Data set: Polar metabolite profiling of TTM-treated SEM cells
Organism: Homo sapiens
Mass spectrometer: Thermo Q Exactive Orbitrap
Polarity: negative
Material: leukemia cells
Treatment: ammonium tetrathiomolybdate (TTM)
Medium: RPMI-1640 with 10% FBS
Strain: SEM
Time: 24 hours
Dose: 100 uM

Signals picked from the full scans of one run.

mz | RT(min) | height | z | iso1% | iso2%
268.982 | 1.51 | 5.0e5 | - | - | -
892.573 | 1.51 | 4.5e5 | 1 | 72 | -
826.561 | 1.51 | 4.3e5 | - | - | -
214.000 | 1.51 | 4.0e5 | - | - | -
714.509 | 1.51 | 2.8e5 | - | - | -
169.991 | 1.52 | 3.3e6 | - | - | -
276.987 | 1.52 | 2.9e6 | 1 | 14 | 9
792.541 | 1.52 | 2.3e6 | 1 | 50 | 25
180.012 | 1.52 | 2.2e6 | 1 | 15 | -
763.564 | 1.52 | 2.0e6 | - | - | -
224.002 | 1.52 | 1.6e6 | - | - | -
227.201 | 1.52 | 1.5e6 | - | - | -
259.984 | 1.52 | 1.2e6 | - | - | -
123.998 | 1.52 | 1.1e6 | - | - | -
241.217 | 1.52 | 1.1e6 | - | - | -
751.551 | 1.52 | 1.0e6 | - | - | -
151.981 | 1.52 | 1.0e6 | - | - | -
168.966 | 1.52 | 9.7e5 | - | - | -
179.017 | 1.52 | 9.2e5 | - | - | -
363.977 | 1.52 | 7.9e5 | - | - | -
290.990 | 1.52 | 7.7e5 | - | - | -
871.592 | 1.52 | 7.5e5 | 1 | 70 | -
802.563 | 1.52 | 7.1e5 | - | - | -
94.753 | 1.52 | 6.8e5 | - | - | -
806.592 | 1.52 | 6.1e5 | - | - | -
894.587 | 1.52 | 5.2e5 | - | - | -
327.163 | 1.52 | 5.2e5 | - | - | -
221.154 | 1.52 | 5.1e5 | - | - | -
699.498 | 1.52 | 5.0e5 | - | - | -
135.986 | 1.52 | 4.9e5 | - | - | -
845.577 | 1.52 | 4.7e5 | - | - | -
765.573 | 1.52 | 4.3e5 | - | - | -
289.023 | 1.52 | 4.3e5 | - | - | -
529.275 | 1.52 | 4.2e5 | - | - | -
182.028 | 1.52 | 4.1e5 | - | - | -
422.763 | 1.52 | 4.1e5 | - | - | -
277.144 | 1.52 | 4.1e5 | - | - | -
168.983 | 1.52 | 3.9e5 | - | - | -
253.217 | 1.52 | 3.9e5 | - | - | -
351.217 | 1.52 | 3.8e5 | - | - | -
726.545 | 1.52 | 3.2e5 | - | - | -
339.181 | 1.52 | 2.8e5 | - | - | -
327.180 | 1.52 | 2.7e5 | - | - | -
167.071 | 1.52 | 2.3e5 | - | - | -
91.177 | 1.52 | 2.2e5 | - | - | -
391.023 | 1.54 | 2.5e6 | 1 | 17 | -
275.979 | 1.54 | 2.4e6 | - | - | -
420.032 | 1.54 | 2.4e6 | - | - | -
798.250 | 1.54 | 1.7e6 | 1 | 49 | -
94.114 | 1.54 | 1.6e6 | - | - | -
766.543 | 1.54 | 1.4e6 | - | - | -
212.002 | 1.54 | 1.3e6 | - | - | -
522.920 | 1.54 | 1.3e6 | - | - | -
815.029 | 1.54 | 1.2e6 | 1 | 47 | -
259.118 | 1.54 | 1.1e6 | - | - | -
269.248 | 1.54 | 9.5e5 | - | - | -
94.112 | 1.54 | 9.2e5 | - | - | -
105.751 | 1.54 | 9.2e5 | - | - | -
382.997 | 1.54 | 8.7e5 | - | - | -
331.139 | 1.54 | 8.1e5 | - | - | -
341.060 | 1.54 | 7.4e5 | - | - | -
878.974 | 1.54 | 7.3e5 | 1 | 66 | -
305.018 | 1.54 | 7.2e5 | - | - | -
749.535 | 1.54 | 6.2e5 | - | - | -
832.984 | 1.54 | 6.1e5 | - | - | -
154.996 | 1.54 | 5.8e5 | - | - | -
94.225 | 1.54 | 5.7e5 | - | - | -
252.168 | 1.54 | 5.2e5 | - | - | -
552.271 | 1.54 | 4.9e5 | - | - | -
141.092 | 1.54 | 4.4e5 | - | - | -
381.228 | 1.54 | 4.1e5 | - | - | -
233.154 | 1.54 | 3.7e5 | - | - | -
806.557 | 1.54 | 3.7e5 | - | - | -
155.144 | 1.54 | 3.7e5 | - | - | -
225.010 | 1.54 | 3.6e5 | - | - | -
843.562 | 1.54 | 3.6e5 | - | - | -
94.224 | 1.54 | 3.5e5 | - | - | -
150.014 | 1.54 | 2.8e5 | - | - | -
94.334 | 1.54 | 2.7e5 | - | - | -
108.003 | 1.54 | 2.6e5 | - | - | -
122.991 | 1.56 | 8.8e5 | - | - | -
426.986 | 1.56 | 6.7e5 | - | - | -
743.544 | 1.56 | 5.7e5 | - | - | -
506.977 | 1.56 | 5.7e5 | - | - | -
318.997 | 1.56 | 5.3e5 | - | - | -
305.974 | 1.56 | 4.1e5 | - | - | -
164.017 | 1.56 | 3.6e5 | - | - | -
832.608 | 1.56 | 3.6e5 | - | - | -
303.232 | 1.56 | 3.3e5 | - | - | -
91.731 | 1.56 | 2.9e5 | - | - | -
269.211 | 1.56 | 2.7e5 | - | - | -
740.525 | 1.56 | 2.4e5 | - | - | -
265.143 | 1.58 | 2.1e6 | 1 | 21 | -
317.160 | 1.58 | 1.0e6 | - | - | -
239.128 | 1.58 | 9.6e5 | - | - | -
764.566 | 1.58 | 9.0e5 | - | - | -
195.139 | 1.58 | 8.5e5 | - | - | -
101.060 | 1.58 | 8.2e5 | - | - | -
388.060 | 1.58 | 8.0e5 | - | - | -
287.149 | 1.58 | 7.3e5 | - | - | -
107.991 | 1.58 | 5.4e5 | - | - | -
110.991 | 1.58 | 5.1e5 | - | - | -
87.008 | 1.58 | 5.1e5 | - | - | -
861.615 | 1.58 | 4.7e5 | - | - | -
205.159 | 1.58 | 4.3e5 | - | - | -
582.341 | 1.58 | 4.2e5 | - | - | -
271.227 | 1.58 | 4.1e5 | - | - | -
154.993 | 1.58 | 4.1e5 | - | - | -
896.603 | 1.58 | 2.9e5 | - | - | -
229.986 | 1.58 | 2.6e5 | - | - | -
267.159 | 1.60 | 2.7e6 | 1 | 23 | -
393.021 | 1.60 | 1.7e6 | 1 | 24 | -
274.002 | 1.60 | 1.5e6 | - | - | -
528.271 | 1.60 | 1.4e6 | - | - | -
309.170 | 1.60 | 1.4e6 | - | - | -
752.562 | 1.60 | 6.9e5 | - | - | -
336.011 | 1.60 | 4.2e5 | - | - | -
249.149 | 1.60 | 3.9e5 | - | - | -
285.134 | 1.60 | 3.7e5 | - | - | -
554.289 | 1.60 | 3.6e5 | - | - | -
873.607 | 1.60 | 3.4e5 | - | - | -
181.087 | 1.60 | 2.9e5 | - | - | -
299.149 | 1.62 | 1.9e6 | - | - | -
199.170 | 1.62 | 1.1e6 | - | - | -
223.133 | 1.62 | 8.3e5 | - | - | -
223.170 | 1.62 | 8.2e5 | - | - | -
456.973 | 1.62 | 6.2e5 | - | - | -
716.525 | 1.62 | 4.9e5 | - | - | -
556.325 | 1.62 | 4.8e5 | - | - | -
285.170 | 1.62 | 4.7e5 | - | - | -
225.149 | 1.62 | 4.6e5 | - | - | -
241.144 | 1.62 | 4.4e5 | - | - | -
301.129 | 1.62 | 4.4e5 | - | - | -
523.921 | 1.62 | 3.7e5 | - | - | -
458.968 | 1.62 | 3.3e5 | - | - | -
251.128 | 1.62 | 3.2e5 | - | - | -
283.154 | 1.64 | 2.9e6 | 1 | 19 | -
269.139 | 1.64 | 1.9e6 | 1 | 16 | -
171.139 | 1.64 | 1.6e6 | - | - | -
255.159 | 1.64 | 1.1e6 | - | - | -
211.133 | 1.64 | 8.8e5 | - | - | -
349.977 | 1.64 | 4.5e5 | - | - | -
185.154 | 1.64 | 4.5e5 | - | - | -
790.544 | 1.64 | 3.2e5 | - | - | -
255.123 | 1.64 | 3.2e5 | - | - | -
243.123 | 1.64 | 2.4e5 | - | - | -
849.609 | 1.66 | 1.1e6 | - | - | -
744.556 | 1.66 | 8.8e5 | - | - | -
500.277 | 1.66 | 5.2e5 | - | - | -
584.356 | 1.66 | 4.5e5 | - | - | -
503.972 | 1.66 | 4.3e5 | - | - | -
237.149 | 1.66 | 3.9e5 | - | - | -
273.134 | 1.66 | 3.5e5 | - | - | -
183.139 | 1.66 | 3.3e5 | - | - | -
153.990 | 1.66 | 3.0e5 | - | - | -
769.560 | 1.66 | 2.8e5 | - | - | -
682.013 | 1.66 | 2.6e5 | - | - | -
526.256 | 1.66 | 2.4e5 | - | - | -
363.181 | 1.66 | 2.4e5 | - | - | -
367.212 | 1.66 | 2.0e5 | - | - | -
258.007 | 1.68 | 1.2e6 | - | - | -
301.165 | 1.68 | 9.2e5 | - | - | -
253.144 | 1.68 | 7.9e5 | - | - | -
297.134 | 1.68 | 7.8e5 | - | - | -
315.144 | 1.68 | 7.2e5 | - | - | -
209.154 | 1.68 | 6.1e5 | - | - | -
239.165 | 1.68 | 3.8e5 | - | - | -
354.961 | 1.68 | 3.6e5 | - | - | -
267.123 | 1.68 | 3.1e5 | - | - | -
300.153 | 1.68 | 3.0e5 | - | - | -
271.118 | 1.68 | 2.4e5 | - | - | -
281.150 | 1.68 | 2.3e5 | - | - | -
347.186 | 1.68 | 2.0e5 | - | - | -
185.081 | 1.70 | 1.0e6 | - | - | -
281.139 | 1.70 | 5.3e5 | - | - | -
639.899 | 1.70 | 5.1e5 | - | - | -
199.134 | 1.70 | 5.1e5 | - | - | -
506.287 | 1.70 | 4.6e5 | - | - | -
269.102 | 1.70 | 4.6e5 | - | - | -
551.954 | 1.70 | 4.1e5 | - | - | -
227.128 | 1.70 | 3.5e5 | - | - | -
207.139 | 1.70 | 2.7e5 | - | - | -
717.528 | 1.70 | 2.7e5 | - | - | -
332.983 | 1.70 | 2.2e5 | - | - | -
209.094 | 1.70 | 2.0e5 | - | - | -
165.040 | 1.72 | 1.6e6 | - | - | -
289.101 | 1.72 | 1.1e6 | 1 | 20 | -
243.087 | 1.72 | 3.7e5 | - | - | -
498.288 | 1.72 | 3.6e5 | - | - | -
828.577 | 1.72 | 2.4e5 | - | - | -
376.973 | 1.72 | 2.1e5 | - | - | -
153.092 | 1.74 | 1.0e6 | - | - | -
212.011 | 1.74 | 6.4e5 | - | - | -
211.097 | 1.74 | 5.6e5 | - | - | -
236.105 | 1.74 | 3.9e5 | - | - | -
229.958 | 1.74 | 3.1e5 | - | - | -
220.146 | 1.74 | 2.3e5 | - | - | -
673.483 | 1.74 | 2.3e5 | - | - | -
167.038 | 1.74 | 1.9e5 | - | - | -
227.092 | 1.75 | 1.7e6 | - | - | -
